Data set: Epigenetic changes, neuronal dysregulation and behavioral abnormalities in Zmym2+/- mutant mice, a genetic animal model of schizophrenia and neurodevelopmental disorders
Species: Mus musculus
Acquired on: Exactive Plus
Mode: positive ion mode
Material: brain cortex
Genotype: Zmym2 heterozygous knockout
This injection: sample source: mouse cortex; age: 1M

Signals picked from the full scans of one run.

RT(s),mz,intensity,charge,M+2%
608,814.714,1.4e6,-,-
609,815.700,4.3e6,-,-
611,844.680,1.0e7,1,15
611,866.662,1.0e6,1,19
611,846.623,9.2e5,1,15
613,848.695,9.1e5,1,13
614,870.695,3.6e6,1,17
616,672.627,1.3e6,1,-
616,650.645,9.7e5,1,14
617,878.706,1.0e6,1,17
618,760.622,1.2e6,1,21
619,684.614,8.1e5,1,13
620,894.695,8.7e5,1,22
622,786.637,1.3e6,1,-
623,858.695,1.2e6,-,-
627,846.695,1.2e6,1,17
634,872.711,9.9e6,1,18
634,894.692,8.8e5,1,20
635,814.671,6.5e6,1,18
635,819.626,6.3e6,1,19
635,828.686,1.8e6,1,18
635,835.600,1.7e6,1,22
641,550.556,1.1e6,1,-
663,729.637,9.3e5,1,13
667,833.584,1.0e6,1,-
667,817.610,4.9e6,1,19
667,812.655,9.2e6,1,18
668,826.671,3.6e6,1,18
668,795.628,1.7e6,1,19
673,882.734,2.1e6,1,21
673,887.689,2.0e6,1,20
679,419.315,2.9e6,-,-
683,768.708,8.3e5,1,14
685,441.298,9.5e5,1,-
686,450.358,9.1e5,-,-
686,420.319,8.4e5,-,-
690,968.770,8.3e5,1,25
691,794.723,1.0e6,1,-
692,782.723,8.8e5,1,17
699,820.739,8.7e5,1,-
699,808.739,1.1e6,1,-
701,338.342,7.6e5,-,-
702,796.738,1.7e6,1,15
702,801.694,1.0e6,1,15
704,880.717,3.0e6,1,23
704,885.672,1.4e6,1,21
704,894.733,1.1e6,1,-
705,896.771,2.6e6,1,22
705,901.725,1.5e6,1,22
709,827.709,1.0e6,1,17
709,822.754,1.9e6,1,-
710,369.351,8.2e5,1,4
710,922.785,2.2e6,1,23
710,927.741,1.2e6,1,23
712,810.754,1.3e6,-,-
714,848.770,9.3e5,1,-
718,874.786,8.1e5,1,24
719,836.770,7.8e5,1,-
721,824.770,3.5e6,1,18
721,829.725,1.8e6,1,18
721,838.785,9.1e5,-,-
724,924.801,1.6e6,-,-
725,929.757,9.7e5,1,23
725,925.805,1.1e6,-,-
727,316.321,2.3e6,-,-
727,864.801,7.8e5,1,19
727,288.290,6.0e6,-,-
727,850.785,3.5e6,1,19
727,855.741,1.9e6,1,18
730,900.801,9.2e5,1,23
733,876.801,2.0e6,1,20
733,881.757,1.2e6,1,19
739,902.817,1.1e6,1,23
739,907.773,7.6e5,1,23
742,852.801,2.6e6,1,19
742,857.756,1.5e6,1,17
748,878.817,2.0e6,1,19
748,883.772,1.2e6,1,23
756,289.293,1.1e6,-,-
765,880.833,9.0e5,1,-
800,237.075,1.2e6,-,-
818,236.071,1.1e7,-,-
864,228.933,1.3e6,1,1
